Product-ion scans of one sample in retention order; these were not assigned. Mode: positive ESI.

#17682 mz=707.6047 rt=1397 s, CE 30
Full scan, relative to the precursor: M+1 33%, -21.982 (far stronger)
mass = [69.0452,75.0265,93.0369,97.1014,287.1996,332.0955,340.9439,449.2746,699.7460,707.6012]
relInt = [1232,1044,1128,1278,755,731,747,774,779,9999]

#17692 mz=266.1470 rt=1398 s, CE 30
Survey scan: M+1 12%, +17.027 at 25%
mass = [64.0242,85.8954,128.8604,211.1587,211.1718,221.1256,225.0791,266.1469]
relInt = [580,489,506,2912,2663,9999,458,7519]

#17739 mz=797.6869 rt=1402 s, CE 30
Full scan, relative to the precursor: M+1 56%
mass = [97.0763]
relInt = [9999]

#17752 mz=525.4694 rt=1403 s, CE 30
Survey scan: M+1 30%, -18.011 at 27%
mass = [57.0705,69.0706,71.0861,75.0267,81.0705,83.0860,93.0371,95.0859,97.1015,465.4670]
relInt = [6176,7372,6054,5405,6733,5087,7167,9999,4470,6791]

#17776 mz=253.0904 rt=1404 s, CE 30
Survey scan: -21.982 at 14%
mass = [59.0261,70.9136,78.0220,95.0858,121.9661,128.1083,157.8179,169.0343,185.9031,253.0901]
relInt = [293,293,300,406,493,319,328,534,498,9999]

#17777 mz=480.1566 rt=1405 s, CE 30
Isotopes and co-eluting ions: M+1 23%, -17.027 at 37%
mass = [57.0705,69.0705,81.0704,83.0859,95.0860,159.0909,223.0634,248.8790,259.1347,299.0611]
relInt = [5748,7520,5126,6084,6812,4772,5193,4457,4442,9999]

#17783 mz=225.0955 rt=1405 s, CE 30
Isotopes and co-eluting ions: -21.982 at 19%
mass = [52.9858,58.0856,98.9846,100.1125,111.0531,187.9017,201.8987,205.0186,210.0963,225.0953]
relInt = [529,464,1040,577,1649,480,621,530,7987,9999]

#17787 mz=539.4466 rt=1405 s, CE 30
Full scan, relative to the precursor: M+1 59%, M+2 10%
mass = [57.0705,69.0704,71.0860,75.0266,85.1015,93.0370,97.1016,196.8960,521.5295,539.4451]
relInt = [761,855,561,1142,818,1144,549,616,742,9999]

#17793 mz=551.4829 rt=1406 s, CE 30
mass = [57.0705,69.0452,75.0265,81.0703,83.0859,93.0369,95.0858,109.1012,439.2021,551.4802]
relInt = [5807,8368,8011,9521,6344,8768,8525,5274,7050,9999]

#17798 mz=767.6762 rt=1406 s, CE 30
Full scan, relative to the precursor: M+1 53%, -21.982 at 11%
mass = [83.0607,384.3250,386.3419]
relInt = [9999,399,555]

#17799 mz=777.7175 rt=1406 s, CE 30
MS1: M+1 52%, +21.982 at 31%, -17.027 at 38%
mass = [57.0705,71.0861,81.0703,97.0762,100.1124,149.1318,364.3570,381.3832,645.6271,699.0074]
relInt = [200,313,247,9999,455,217,356,950,338,218]

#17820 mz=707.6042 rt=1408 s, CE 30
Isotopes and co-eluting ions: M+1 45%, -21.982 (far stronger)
mass = [71.0861,75.0266,93.0370,97.0763,97.1015,329.2864,508.5225,522.9760,638.6819,707.6018]
relInt = [1214,1213,1188,862,1078,725,768,731,833,9999]

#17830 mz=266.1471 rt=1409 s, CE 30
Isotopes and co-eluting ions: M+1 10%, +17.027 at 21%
mass = [100.0762,121.1335,127.1114,209.8667,211.1656,211.1781,221.1256,237.9952,247.1240,266.1469]
relInt = [499,450,478,448,5122,727,9999,429,436,6904]

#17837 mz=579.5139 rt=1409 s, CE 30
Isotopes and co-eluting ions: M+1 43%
mass = [57.0705,69.0704,71.0859,75.0266,81.0702,85.1015,93.0369,95.0858,97.1014,109.1011]
relInt = [9999,5004,5546,8119,9569,5122,7494,8827,6977,4448]

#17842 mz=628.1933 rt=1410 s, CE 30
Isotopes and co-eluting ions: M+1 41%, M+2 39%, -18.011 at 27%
mass = [89.0600,91.0578,133.0856,285.0077,355.0686,432.0491,481.0147,485.2209,533.7107,555.9357]
relInt = [9999,4841,4348,5097,7133,3239,3300,3381,3454,3537]

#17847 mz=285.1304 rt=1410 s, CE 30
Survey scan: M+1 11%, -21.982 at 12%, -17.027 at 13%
mass = [62.9822,68.9012,80.9483,121.9973,201.0362,211.0560,225.0421,243.0834,257.0628,285.1296]
relInt = [1836,878,1113,842,4724,9999,1182,9350,982,7367]

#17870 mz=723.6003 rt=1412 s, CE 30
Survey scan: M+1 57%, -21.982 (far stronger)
mass = [59.0610,62.0808,83.0608,93.0368,121.9359,139.1649,183.9786,397.3379,495.2655,723.6000]
relInt = [252,125,188,142,142,136,130,155,618,9999]

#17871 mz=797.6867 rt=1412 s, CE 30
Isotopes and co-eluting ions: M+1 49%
mass = [97.0763,210.0150,210.0275]
relInt = [9999,275,502]

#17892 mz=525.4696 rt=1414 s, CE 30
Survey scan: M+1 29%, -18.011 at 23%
mass = [57.0706,69.0705,71.0861,81.0703,83.0860,93.0370,95.0859,97.1015,109.1015,465.4676]
relInt = [5917,6166,6533,7841,5517,9999,6244,7582,5165,4897]

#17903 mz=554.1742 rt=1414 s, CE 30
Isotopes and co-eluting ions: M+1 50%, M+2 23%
mass = [71.0861,81.0703,91.0577,93.1108,102.0889,110.0862,129.0260,223.0635,285.0083,355.0698]
relInt = [6777,5488,9237,3996,4265,4016,3935,7001,9999,5185]

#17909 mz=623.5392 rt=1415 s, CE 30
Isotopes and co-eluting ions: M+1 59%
mass = [57.0705,69.0453,69.0703,71.0861,75.0266,93.0370,95.0858,97.1015,167.0554,623.5433]
relInt = [3752,7187,2829,3220,4440,6396,3772,4428,7157,9999]

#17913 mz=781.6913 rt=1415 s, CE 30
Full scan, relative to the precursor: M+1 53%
mass = [83.0607,97.0762]
relInt = [842,9999]

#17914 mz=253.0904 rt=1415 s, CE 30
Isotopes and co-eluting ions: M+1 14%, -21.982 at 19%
mass = [52.0718,53.0387,95.0858,121.9663,137.0320,139.0475,161.8926,169.0347,185.9029,253.0901]
relInt = [383,315,382,793,579,364,327,693,531,9999]

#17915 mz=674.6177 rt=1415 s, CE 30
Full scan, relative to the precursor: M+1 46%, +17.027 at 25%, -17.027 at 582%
mass = [57.0706,61.0169,67.9059,71.0861,97.1016,105.0705,108.9655,337.0783,358.3101]
relInt = [4262,3723,4118,3872,6142,4423,3911,4106,9999]

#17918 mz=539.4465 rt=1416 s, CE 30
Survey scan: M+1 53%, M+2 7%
mass = [69.0704,71.0859,75.0265,81.0701,83.0859,93.0368,95.0858,97.1014,521.5290,539.4456]
relInt = [1090,820,1575,663,1828,1520,925,1249,684,9999]

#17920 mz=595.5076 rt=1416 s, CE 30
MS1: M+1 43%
mass = [69.0453,71.0861,75.0265,81.0702,83.0859,93.0369,95.0856,97.1014,544.7758,595.5101]
relInt = [2485,1777,1910,1220,1340,1870,976,1407,929,9999]

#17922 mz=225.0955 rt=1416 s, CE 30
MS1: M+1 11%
mass = [77.9693,78.9613,98.9844,100.1122,107.8715,111.0529,137.0322,214.1236,214.1383,225.0953]
relInt = [374,352,620,690,383,1412,873,837,1127,9999]

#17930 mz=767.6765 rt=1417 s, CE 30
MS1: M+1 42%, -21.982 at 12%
mass = [83.0607,111.0917,384.3253,386.3415]
relInt = [9999,395,245,670]

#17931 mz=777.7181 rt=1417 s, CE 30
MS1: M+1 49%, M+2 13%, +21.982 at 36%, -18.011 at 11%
mass = [71.0860,91.0577,97.0763,100.1124,381.3837,645.6279,702.5546]
relInt = [258,206,9999,441,959,386,313]

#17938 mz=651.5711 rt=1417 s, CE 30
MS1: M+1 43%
mass = [57.0705,69.0453,81.0704,83.0859,93.0371,95.0857,109.1014,149.0451,167.0552,651.5729]
relInt = [5820,4948,2959,4582,3979,3430,3945,3383,3601,9999]

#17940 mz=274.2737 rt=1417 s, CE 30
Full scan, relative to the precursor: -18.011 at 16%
mass = [74.0427,102.0914,172.0066,212.9478,212.9603,274.2733]
relInt = [373,476,395,691,2473,9999]

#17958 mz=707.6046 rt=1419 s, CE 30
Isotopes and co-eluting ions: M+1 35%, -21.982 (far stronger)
mass = [57.0706,69.0703,75.0265,93.0369,198.0242,307.2899,613.2212,664.0532,698.9327,707.6016]
relInt = [1011,851,1432,1097,713,665,709,712,819,9999]

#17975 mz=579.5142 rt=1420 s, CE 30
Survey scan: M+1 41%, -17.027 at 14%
mass = [67.0548,69.0452,71.0861,75.0265,81.0704,83.0859,93.0369,95.0858,97.1015,109.1012]
relInt = [4526,4287,5414,7104,9716,5190,9970,9999,5468,4340]

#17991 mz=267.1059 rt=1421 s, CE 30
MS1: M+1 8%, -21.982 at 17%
mass = [51.9234,63.0284,161.9971,179.0424,215.8895,222.1290,249.0954,267.1057]
relInt = [203,182,237,228,182,553,801,9999]

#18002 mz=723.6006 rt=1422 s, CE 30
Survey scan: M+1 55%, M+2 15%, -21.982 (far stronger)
mass = [59.0610,81.0701,83.0607,85.1014,137.0674,495.2656,542.4324,699.4962,706.8326,723.5992]
relInt = [338,174,264,200,165,246,186,276,172,9999]

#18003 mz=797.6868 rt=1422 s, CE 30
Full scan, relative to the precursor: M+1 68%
mass = [97.0763]
relInt = [9999]

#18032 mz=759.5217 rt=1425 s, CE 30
mass = [57.0705,59.0610,71.0859,74.0969,93.0370,97.0762,384.3258,636.6931,701.4359]
relInt = [244,8217,200,442,251,9999,216,220,271]

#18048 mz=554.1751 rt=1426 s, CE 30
mass = [73.0473,91.0578,210.2149,210.2268,210.2408,223.0635,254.1290,285.0083,299.0610,355.0687]
relInt = [913,1553,1322,9999,1411,1219,855,998,1240,1533]

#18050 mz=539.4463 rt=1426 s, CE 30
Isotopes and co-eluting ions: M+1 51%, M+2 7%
mass = [57.0705,69.0703,71.0861,75.0265,93.0369,97.1012,109.1014,161.9165,477.4646,539.4453]
relInt = [1081,646,728,1216,1511,740,817,758,622,9999]

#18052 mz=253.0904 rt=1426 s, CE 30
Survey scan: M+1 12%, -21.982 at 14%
mass = [54.9573,121.9659,139.0475,151.0241,154.8273,169.0343,185.9034,211.8749,211.8876,253.0901]
relInt = [246,420,604,354,297,853,420,669,1809,9999]

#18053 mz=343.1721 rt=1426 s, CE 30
mass = [80.0206,96.0549,105.0337,127.9900,163.0750,173.9950,241.0673,283.1145,301.0587,343.1721]
relInt = [1478,2086,4172,1462,9999,1642,2829,3176,2915,5820]

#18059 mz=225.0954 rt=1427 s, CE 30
mass = [98.9843,100.1124,104.8832,111.0531,112.1128,137.0319,161.1890,165.0543,201.8976,225.0952]
relInt = [654,683,435,1365,488,1286,499,565,432,9999]

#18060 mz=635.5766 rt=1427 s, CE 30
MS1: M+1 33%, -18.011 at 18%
mass = [57.0706,71.0861,75.0265,93.0369,95.0857,109.1014,178.2010,333.0299,471.2143,547.2882]
relInt = [4936,9086,7206,9999,7323,4770,4011,4123,3986,5175]

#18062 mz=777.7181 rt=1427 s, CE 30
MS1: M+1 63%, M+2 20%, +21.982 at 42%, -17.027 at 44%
mass = [81.0703,97.0763,97.1015,100.1124,364.3546,381.3819,645.6272,699.2064]
relInt = [263,9999,250,431,255,725,428,341]

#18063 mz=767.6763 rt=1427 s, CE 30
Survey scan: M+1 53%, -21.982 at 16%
mass = [83.0608,97.0763,111.0919,210.2477,384.3244,386.3394]
relInt = [9999,224,268,1683,329,610]

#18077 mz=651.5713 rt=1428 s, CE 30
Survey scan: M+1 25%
mass = [57.0706,69.0453,81.0705,83.0859,93.0370,97.1016,149.0445,167.0553,563.0695,651.5764]
relInt = [2810,3557,3003,2324,3703,1996,2680,2751,1952,9999]

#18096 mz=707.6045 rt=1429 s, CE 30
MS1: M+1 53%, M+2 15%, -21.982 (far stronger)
mass = [57.0704,75.0265,83.0608,83.0859,93.0371,95.0856,105.9155,533.1238,559.5280,707.6014]
relInt = [771,1059,831,807,1149,914,724,742,776,9999]

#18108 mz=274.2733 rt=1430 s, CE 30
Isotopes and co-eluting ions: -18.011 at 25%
mass = [62.0894,108.9259,166.9928,171.0223,212.9588,212.9733,212.9850,274.2732]
relInt = [367,428,494,394,724,1855,573,9999]

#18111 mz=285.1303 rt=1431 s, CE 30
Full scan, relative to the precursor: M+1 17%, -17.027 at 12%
mass = [55.0045,62.9823,85.0482,201.0367,210.1329,210.1433,210.1597,243.0837,259.1806,285.1303]
relInt = [689,1603,698,3657,2756,9999,1365,8935,716,5571]

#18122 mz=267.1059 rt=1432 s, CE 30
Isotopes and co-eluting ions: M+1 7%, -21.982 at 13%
mass = [94.0534,115.8572,161.9972,165.9750,185.9035,190.9837,222.1290,249.0955,253.0166,267.1057]
relInt = [201,210,300,250,365,223,501,904,200,9999]

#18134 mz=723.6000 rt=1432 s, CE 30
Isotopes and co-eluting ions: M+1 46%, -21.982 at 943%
mass = [59.0609,61.9993,75.0266,83.0608,93.0369,140.8943,167.0550,495.2658,699.4854,723.5989]
relInt = [239,155,138,142,286,129,140,276,264,9999]

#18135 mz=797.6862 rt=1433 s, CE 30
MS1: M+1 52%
mass = [97.0762]
relInt = [9999]

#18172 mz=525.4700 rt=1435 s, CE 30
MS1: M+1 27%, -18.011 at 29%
mass = [57.0704,69.0704,75.0265,81.0703,83.0859,93.0368,95.0857,97.1015,109.1011,465.4658]
relInt = [9408,5458,5903,8305,7382,9999,7021,5434,4960,5043]

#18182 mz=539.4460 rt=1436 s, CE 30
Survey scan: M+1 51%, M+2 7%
mass = [57.0705,67.0548,71.0861,83.0859,85.1015,93.0369,95.0858,111.1170,521.5317,539.4456]
relInt = [1354,1121,1201,1049,1016,1300,1396,721,970,9999]

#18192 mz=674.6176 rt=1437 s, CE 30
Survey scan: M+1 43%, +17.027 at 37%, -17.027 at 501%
mass = [79.9577,81.0702,95.0857,105.0698,146.8510,178.0274,206.1765,251.7871,327.3594,358.3097]
relInt = [4876,6056,5945,6023,4698,5162,5438,6353,5039,9999]

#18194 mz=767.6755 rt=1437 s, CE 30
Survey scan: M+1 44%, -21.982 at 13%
mass = [83.0607,97.0763,111.0919,384.3249,386.3409]
relInt = [9999,255,327,371,698]

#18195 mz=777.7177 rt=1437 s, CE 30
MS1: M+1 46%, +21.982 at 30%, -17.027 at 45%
mass = [71.0861,95.0856,97.0762,100.1122,210.0897,210.1023,364.3562,381.3824,645.6252]
relInt = [214,281,9999,435,2157,353,392,857,438]

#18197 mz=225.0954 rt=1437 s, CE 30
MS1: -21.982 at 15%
mass = [81.0704,85.0654,98.9844,100.1124,111.0529,123.0805,137.0319,201.8981,225.0953]
relInt = [525,419,1100,619,1546,444,579,617,9999]

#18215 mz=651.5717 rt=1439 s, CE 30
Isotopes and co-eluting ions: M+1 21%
mass = [57.0705,69.0453,81.0704,83.0859,93.0368,149.0447,167.0554,286.8871,626.6567,651.5792]
relInt = [3720,2871,3186,3008,3806,2634,2907,2124,2474,9999]

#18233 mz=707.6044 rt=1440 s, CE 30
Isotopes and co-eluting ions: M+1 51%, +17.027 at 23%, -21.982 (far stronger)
mass = [69.0704,75.0267,81.0704,83.0858,94.9566,95.0857,97.1016,520.9904,667.4646,707.6032]
relInt = [734,597,795,851,716,879,712,623,678,9999]

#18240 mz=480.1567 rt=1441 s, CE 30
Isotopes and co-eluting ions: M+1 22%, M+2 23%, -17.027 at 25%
mass = [69.0705,90.9491,97.1015,141.8783,171.7991,223.0638,250.3078,262.3164,299.0611,412.4487]
relInt = [6237,5710,7644,5537,6170,6576,5533,5597,9999,6092]

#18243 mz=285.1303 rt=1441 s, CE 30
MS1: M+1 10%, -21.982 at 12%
mass = [62.9823,80.9482,90.9769,128.1409,155.0311,201.0363,211.1614,211.1740,243.0830,285.1302]
relInt = [1824,1045,856,696,690,4150,5781,1224,9999,6088]

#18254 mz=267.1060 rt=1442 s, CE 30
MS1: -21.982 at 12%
mass = [98.9844,105.0386,147.9116,161.9970,176.7887,185.9031,222.1288,249.0954,265.1071,267.1057]
relInt = [237,220,204,358,227,269,279,1137,199,9999]

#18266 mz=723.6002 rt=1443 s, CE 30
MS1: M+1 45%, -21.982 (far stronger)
mass = [59.0610,83.0608,93.0370,118.9304,167.0559,331.6997,441.8972,495.2648,700.1599,723.5994]
relInt = [272,200,166,140,217,141,144,382,211,9999]

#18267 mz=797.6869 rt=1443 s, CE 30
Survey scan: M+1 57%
mass = [97.0762]
relInt = [9999]

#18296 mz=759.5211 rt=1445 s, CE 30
mass = [57.0705,59.0610,74.0969,83.0608,83.0859,93.0368,97.0763,97.1012]
relInt = [403,7275,426,215,203,240,9999,202]

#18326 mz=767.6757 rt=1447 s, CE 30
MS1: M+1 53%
mass = [83.0608,111.0918,384.3249,386.3413]
relInt = [9999,494,356,594]

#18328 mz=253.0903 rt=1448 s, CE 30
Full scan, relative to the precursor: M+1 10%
mass = [98.9844,121.9661,126.8659,139.0479,169.0347,185.9032,212.0220,212.0352,229.8942,253.0900]
relInt = [355,617,375,574,667,525,1516,1427,301,9999]

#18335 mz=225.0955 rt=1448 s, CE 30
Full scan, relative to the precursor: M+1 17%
mass = [58.0644,62.0260,69.0452,87.0092,98.9845,100.1121,111.0530,137.0319,165.0540,225.0951]
relInt = [351,321,382,333,594,421,1269,482,643,9999]

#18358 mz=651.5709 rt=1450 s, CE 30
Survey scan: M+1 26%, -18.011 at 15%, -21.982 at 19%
mass = [67.0548,69.0453,71.0861,75.0266,83.0860,95.0857,97.1013,202.1742,307.8541,651.5775]
relInt = [2289,3510,4443,4572,3340,3252,4033,2290,2993,9999]

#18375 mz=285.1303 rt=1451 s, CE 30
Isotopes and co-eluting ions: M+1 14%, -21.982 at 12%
mass = [62.9823,90.9770,153.0525,201.0363,222.7874,243.0834,254.8203,268.1088,274.1180,285.1297]
relInt = [1427,856,768,4460,726,9999,774,745,804,5966]

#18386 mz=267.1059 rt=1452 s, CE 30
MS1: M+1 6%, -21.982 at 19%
mass = [58.9767,122.9008,143.1537,152.9498,161.7977,222.1292,249.0953,267.1057]
relInt = [233,227,226,229,286,515,1009,9999]

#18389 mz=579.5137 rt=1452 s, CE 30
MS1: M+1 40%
mass = [57.0705,69.0453,75.0265,81.0702,83.0859,93.0369,95.0858,97.1016,109.1013,579.5114]
relInt = [4460,5502,9242,7333,5463,9999,9149,5580,7909,5537]

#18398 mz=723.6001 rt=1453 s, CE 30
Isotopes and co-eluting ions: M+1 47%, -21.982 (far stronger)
mass = [57.0704,59.0609,71.0861,75.0265,83.0609,93.0368,97.1012,495.2643,551.3251,723.5988]
relInt = [148,178,133,167,171,195,130,293,189,9999]

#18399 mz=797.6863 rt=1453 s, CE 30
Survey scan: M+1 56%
mass = [97.0762,211.0598]
relInt = [9999,469]

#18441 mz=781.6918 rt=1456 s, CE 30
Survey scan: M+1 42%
mass = [83.0607,97.0763,702.4389]
relInt = [931,9999,244]

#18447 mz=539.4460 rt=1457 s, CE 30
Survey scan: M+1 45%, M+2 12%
mass = [57.0705,62.0276,69.0704,75.0266,85.1015,93.0368,95.0860,97.1014,521.5270,539.4453]
relInt = [783,705,934,1556,674,1016,599,636,1233,9999]

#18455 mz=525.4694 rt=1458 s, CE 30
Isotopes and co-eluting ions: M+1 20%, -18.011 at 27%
mass = [57.0705,69.0703,71.0860,75.0265,81.0702,83.0858,93.0368,95.0857,97.1014,109.1013]
relInt = [4792,7201,5385,9999,9252,8568,8412,8822,7074,6308]

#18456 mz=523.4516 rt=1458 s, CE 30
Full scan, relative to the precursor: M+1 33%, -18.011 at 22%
mass = [57.0705,67.0547,71.0861,75.0266,81.0703,83.0860,93.0369,95.0859,109.1014,523.4487]
relInt = [8036,5297,5952,9789,9066,5473,9999,5883,6406,5283]

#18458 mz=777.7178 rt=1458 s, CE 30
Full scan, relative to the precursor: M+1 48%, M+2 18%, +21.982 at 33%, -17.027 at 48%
mass = [95.0860,97.0763,100.1123,381.3821,645.6264]
relInt = [245,9999,418,850,349]

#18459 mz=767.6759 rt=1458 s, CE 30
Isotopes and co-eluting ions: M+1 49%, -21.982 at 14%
mass = [83.0608,97.0763,111.0917,210.0148,210.0276,384.3253,386.3397]
relInt = [9999,305,413,664,1068,208,741]

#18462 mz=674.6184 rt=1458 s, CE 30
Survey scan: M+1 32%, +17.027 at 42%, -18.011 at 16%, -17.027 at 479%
mass = [69.0451,71.0862,95.0857,97.1016,130.9861,149.0877,358.3087,384.3261,444.0630,600.5405]
relInt = [6025,6161,9257,7240,5727,6288,9999,9765,6254,6591]

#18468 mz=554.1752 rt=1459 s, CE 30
mass = [83.0857,85.1018,93.0371,210.2300,210.2431,210.2529,223.0632,240.0016,355.0701,490.8286]
relInt = [890,817,1273,9999,1382,971,1115,865,2099,903]

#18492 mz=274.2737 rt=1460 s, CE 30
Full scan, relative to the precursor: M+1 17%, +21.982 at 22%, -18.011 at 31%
mass = [149.1967,180.9544,195.2087,212.9672,254.0789,274.2734]
relInt = [378,447,406,2162,400,9999]

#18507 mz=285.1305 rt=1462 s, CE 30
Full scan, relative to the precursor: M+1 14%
mass = [62.9822,120.8483,138.9868,155.0697,170.9066,197.0784,201.0361,243.0832,248.9799,285.1303]
relInt = [1445,826,862,986,829,1020,4419,9999,737,7055]

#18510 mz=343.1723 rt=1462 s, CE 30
mass = [105.0338,163.0750,211.8645,211.8795,240.2317,241.0678,283.1151,301.0587,301.1246,343.1711]
relInt = [6157,9999,5986,9096,3733,4470,2512,3327,2861,5092]

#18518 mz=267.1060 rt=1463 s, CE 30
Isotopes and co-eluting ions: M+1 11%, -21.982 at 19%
mass = [62.0132,62.0490,98.9172,111.0528,161.9973,167.0150,185.9035,222.1293,249.0956,267.1058]
relInt = [227,202,193,195,262,215,230,484,808,9999]

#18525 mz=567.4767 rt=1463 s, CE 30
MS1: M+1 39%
mass = [69.0453,69.0705,71.0860,75.0266,81.0703,83.0859,93.0370,95.0857,97.1016,567.4767]
relInt = [1415,920,1022,1071,571,1191,1351,753,854,9999]

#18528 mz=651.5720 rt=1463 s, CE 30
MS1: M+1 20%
mass = [57.0705,69.0453,75.0266,81.0704,85.1016,93.0371,95.0856,97.1015,167.0553,651.5781]
relInt = [3383,5678,3432,3545,3003,6533,3000,4636,3598,9999]

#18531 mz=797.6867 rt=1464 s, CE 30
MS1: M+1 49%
mass = [97.0763]
relInt = [9999]

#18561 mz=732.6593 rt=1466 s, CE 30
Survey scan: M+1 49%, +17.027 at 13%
mass = [71.9671,75.0267,88.0636,89.0602,162.1483,210.0210,210.0341,355.2996,384.3250,401.3507]
relInt = [841,955,816,1760,832,9999,4304,1094,9335,2446]

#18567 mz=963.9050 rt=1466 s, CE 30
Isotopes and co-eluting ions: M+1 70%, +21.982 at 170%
mass = [69.0704,83.0859,85.1016,95.0858,97.1014,100.1123,123.1167,364.3565,381.3830,645.6275]
relInt = [445,336,338,465,475,3899,315,2585,9999,3591]

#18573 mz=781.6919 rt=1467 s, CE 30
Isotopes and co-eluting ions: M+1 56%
mass = [83.0608,97.0762]
relInt = [795,9999]

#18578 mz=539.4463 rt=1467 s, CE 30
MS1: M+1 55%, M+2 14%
mass = [57.0706,67.0547,71.0860,75.0266,83.0857,93.0369,95.0858,97.1016,521.5272,539.4452]
relInt = [1054,533,969,914,787,1252,974,619,596,9999]

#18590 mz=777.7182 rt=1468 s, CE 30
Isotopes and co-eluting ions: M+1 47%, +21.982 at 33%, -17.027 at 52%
mass = [95.0857,97.0762,100.1123,364.3571,381.3821,645.6307,699.9490]
relInt = [222,9999,369,290,777,316,243]

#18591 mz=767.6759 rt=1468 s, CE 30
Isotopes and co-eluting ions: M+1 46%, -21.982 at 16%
mass = [83.0608,97.0763,111.0919,384.3250,386.3403]
relInt = [9999,264,428,252,764]

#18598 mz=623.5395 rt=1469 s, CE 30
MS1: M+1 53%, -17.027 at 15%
mass = [57.0705,69.0452,69.0704,75.0265,81.0701,93.0369,149.0449,167.0554,609.8701,623.5421]
relInt = [2362,4265,1515,1715,1378,2324,2702,2754,1371,9999]

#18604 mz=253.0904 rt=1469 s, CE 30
mass = [58.0490,95.0857,121.9661,126.8666,169.0343,185.9030,210.2352,210.2476,210.2558,253.0901]
relInt = [317,364,788,358,412,339,1544,3662,655,9999]

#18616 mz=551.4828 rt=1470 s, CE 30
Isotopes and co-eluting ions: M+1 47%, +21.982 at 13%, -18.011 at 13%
mass = [57.0706,69.0704,75.0264,81.0703,93.0371,95.0859,97.1014,214.1445,214.1566,551.4801]
relInt = [6244,5773,6071,9999,9007,7944,6430,8667,5707,7601]

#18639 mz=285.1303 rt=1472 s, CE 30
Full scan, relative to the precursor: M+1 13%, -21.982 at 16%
mass = [62.9823,63.9812,80.9484,132.0764,155.0698,201.0363,211.1641,225.0726,243.0834,285.1296]
relInt = [2313,695,852,778,873,3979,8720,992,9999,7455]

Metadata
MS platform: Thermo Q Exactive HF-X Orbitrap
This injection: method: reversed phase C30, polarity switching; run type: pooled QC; sec fraction: QC Pool; material: Blood (plasma); chromatography: Reversed phase; Thermo Accucore C30 (150 x 2.1 mm, 2.6 µm)
Data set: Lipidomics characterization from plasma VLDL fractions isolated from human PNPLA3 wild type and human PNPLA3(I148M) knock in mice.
